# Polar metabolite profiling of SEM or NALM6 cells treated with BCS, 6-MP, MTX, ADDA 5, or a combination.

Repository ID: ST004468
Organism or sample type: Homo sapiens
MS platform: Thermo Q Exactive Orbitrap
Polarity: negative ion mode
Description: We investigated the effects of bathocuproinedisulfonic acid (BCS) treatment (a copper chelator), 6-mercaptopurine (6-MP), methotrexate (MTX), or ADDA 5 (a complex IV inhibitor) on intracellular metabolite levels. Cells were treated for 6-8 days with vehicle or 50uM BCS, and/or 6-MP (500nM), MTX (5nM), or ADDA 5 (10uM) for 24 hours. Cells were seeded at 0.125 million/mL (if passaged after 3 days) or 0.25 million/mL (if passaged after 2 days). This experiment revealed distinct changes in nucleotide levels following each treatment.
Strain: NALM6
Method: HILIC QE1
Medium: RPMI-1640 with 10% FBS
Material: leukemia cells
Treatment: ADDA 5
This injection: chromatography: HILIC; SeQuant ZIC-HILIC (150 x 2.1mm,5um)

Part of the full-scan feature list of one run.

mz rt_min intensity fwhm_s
277.057 8.22 2.9e6 3
393.014 8.22 2.5e6 5
234.992 8.22 2.3e6 5
321.047 8.22 2.2e6 4
176.020 8.22 2.1e6 6
389.014 8.22 1.9e6 11
339.058 8.22 1.3e6 5
307.990 8.22 1.2e6 4
426.938 8.22 8.4e5 4
210.983 8.22 8.2e5 6
437.021 8.22 7.9e5 4
276.988 8.22 7.0e5 4
382.063 8.22 5.9e5 5
304.464 8.22 5.7e5 5
259.978 8.22 5.5e5 5
235.046 8.22 5.5e5 6
317.032 8.22 4.9e5 4
262.018 8.22 4.7e5 4
266.089 8.22 4.7e5 4
572.002 8.22 4.5e5 5
428.969 8.22 4.1e5 4
565.946 8.22 4.0e5 5
231.062 8.22 4.0e5 5
85.004 8.25 6.3e5 18
257.982 8.30 7.0e6 4
306.986 8.30 6.3e6 3
358.047 8.30 5.9e6 4
385.063 8.30 5.0e6 5
365.037 8.30 3.4e6 4
393.049 8.30 3.4e6 4
375.003 8.30 3.1e6 4
353.993 8.30 2.7e6 4
331.072 8.30 2.6e6 4
253.002 8.30 2.3e6 8
303.466 8.30 2.2e6 4
408.060 8.30 2.1e6 4
261.073 8.30 2.1e6 4
349.042 8.30 1.9e6 5
234.992 8.30 1.8e6 5
409.099 8.30 1.8e6 4
391.034 8.30 1.7e6 4
406.009 8.30 1.6e6 4
363.038 8.30 1.5e6 4
409.044 8.30 1.5e6 4
392.066 8.30 1.3e6 5
245.031 8.30 1.3e6 4
374.054 8.30 1.0e6 4
330.980 8.30 9.2e5 5
233.031 8.30 9.1e5 4
426.071 8.30 8.9e5 5
333.047 8.30 8.6e5 5
426.938 8.30 8.3e5 4
275.041 8.30 8.0e5 5
389.034 8.30 7.9e5 5
334.076 8.30 7.9e5 5
109.041 8.30 7.6e5 16
235.046 8.30 7.6e5 4
379.052 8.30 7.3e5 5
390.037 8.30 7.3e5 5
322.022 8.30 7.3e5 4
347.043 8.30 7.3e5 4
347.026 8.30 6.6e5 5
276.988 8.30 6.5e5 4
295.068 8.30 6.5e5 5
231.062 8.30 6.4e5 5
533.060 8.30 6.4e5 4
397.964 8.30 6.4e5 4
390.049 8.30 6.3e5 4
427.054 8.30 6.1e5 5
259.046 8.30 6.0e5 4
432.061 8.30 5.9e5 5
382.064 8.30 5.9e5 5
379.034 8.30 5.8e5 6
391.069 8.30 5.7e5 5
472.057 8.30 5.6e5 5
372.031 8.30 5.6e5 4
292.068 8.30 5.3e5 5
405.069 8.30 5.3e5 5
349.058 8.30 5.2e5 5
310.004 8.30 4.9e5 5
390.018 8.30 4.9e5 5
263.002 8.30 4.7e5 5
365.054 8.30 4.3e5 5
287.041 8.30 4.3e5 4
327.048 8.30 4.2e5 5
403.969 8.30 4.2e5 4
213.982 8.36 6.4e6 22
212.999 8.36 8.5e5 11
124.988 8.36 6.7e5 10
257.982 8.38 6.9e6 3
306.986 8.38 6.5e6 3
321.047 8.38 5.3e6 3
105.019 8.38 5.3e6 10
165.041 8.38 4.9e6 5
385.063 8.38 4.8e6 3
154.999 8.38 4.7e6 21
305.052 8.38 4.0e6 3
247.046 8.38 3.1e6 3
389.014 8.38 2.1e6 3
157.014 8.38 2.1e6 5
353.062 8.38 2.0e6 4
391.034 8.38 1.7e6 3
392.065 8.38 1.6e6 3
291.073 8.38 1.3e6 4
259.985 8.38 1.2e6 3
136.040 8.38 1.2e6 10
197.003 8.38 1.2e6 18
300.039 8.38 1.1e6 4
363.039 8.38 9.8e5 4
408.060 8.38 9.4e5 3
339.058 8.38 9.3e5 4
255.233 8.38 9.1e5 4
409.044 8.38 8.7e5 5
374.054 8.38 8.5e5 4
265.057 8.38 7.9e5 5
364.991 8.38 7.8e5 4
391.089 8.38 7.4e5 3
361.049 8.38 7.1e5 4
382.064 8.38 6.9e5 5
426.071 8.38 6.8e5 4
392.053 8.38 6.7e5 4
357.028 8.38 6.5e5 4
347.043 8.38 6.4e5 4
461.075 8.38 6.4e5 4
259.978 8.38 6.3e5 4
293.176 8.38 6.2e5 4
390.050 8.38 6.2e5 3
382.966 8.38 6.2e5 4
231.062 8.38 6.1e5 4
335.965 8.38 5.6e5 4
249.026 8.38 5.5e5 4
222.044 8.38 5.5e5 5
335.063 8.38 5.4e5 4
277.944 8.38 5.3e5 5
489.070 8.38 4.9e5 4
261.062 8.38 4.9e5 4
262.019 8.38 4.8e5 5
229.959 8.38 4.7e5 5
295.068 8.38 4.6e5 5
275.014 8.38 4.6e5 5
366.041 8.38 4.6e5 5
408.048 8.38 4.5e5 5
390.038 8.38 4.4e5 4
407.064 8.38 4.2e5 5
333.047 8.40 5.8e5 3
144.007 8.47 1.8e6 5
103.004 8.47 1.4e6 6
175.033 8.49 5.0e6 5
154.999 8.49 4.7e6 18
199.983 8.49 2.3e6 6
406.009 8.49 1.6e6 6
253.002 8.49 1.1e6 4
249.062 8.49 6.3e5 5
137.036 8.49 6.0e5 6
405.068 8.49 5.6e5 6
333.047 8.49 5.4e5 5
110.991 8.49 4.3e5 8
358.092 8.51 8.0e5 6
534.124 8.52 6.7e6 6
182.010 8.52 6.1e6 18
257.982 8.52 4.4e6 5
306.986 8.52 3.5e6 5
396.999 8.52 3.5e6 10
305.052 8.52 3.0e6 11
247.046 8.52 2.7e6 6
385.063 8.52 2.6e6 6
573.032 8.52 2.5e6 5
229.977 8.52 1.7e6 5
409.100 8.52 1.6e6 6
344.061 8.52 1.5e6 6
390.082 8.52 1.1e6 5
376.042 8.52 1.0e6 6
550.119 8.52 1.0e6 6
262.018 8.52 8.0e5 4
259.978 8.52 6.4e5 5
287.041 8.52 6.2e5 5
317.033 8.52 5.3e5 13
324.066 8.52 5.2e5 5
214.985 8.52 5.1e5 18
283.265 8.52 4.7e5 4
505.146 8.52 4.6e5 6
295.067 8.52 4.5e5 6
397.965 8.52 4.5e5 5
293.052 8.52 4.3e5 5
96.970 8.57 3.0e6 8
169.992 8.60 4.1e6 16
214.049 8.60 3.6e6 10
154.015 8.60 2.5e6 40
175.017 8.60 2.3e6 5
144.007 8.60 2.2e6 5
168.043 8.60 1.9e6 10
103.004 8.60 1.5e6 11
168.028 8.60 1.5e6 10
152.060 8.60 9.6e5 6
208.986 8.60 8.4e5 10
139.023 8.60 7.4e5 15
150.018 8.60 6.7e5 5
168.013 8.60 6.3e5 11
189.004 8.60 5.8e5 5
123.009 8.60 5.6e5 11
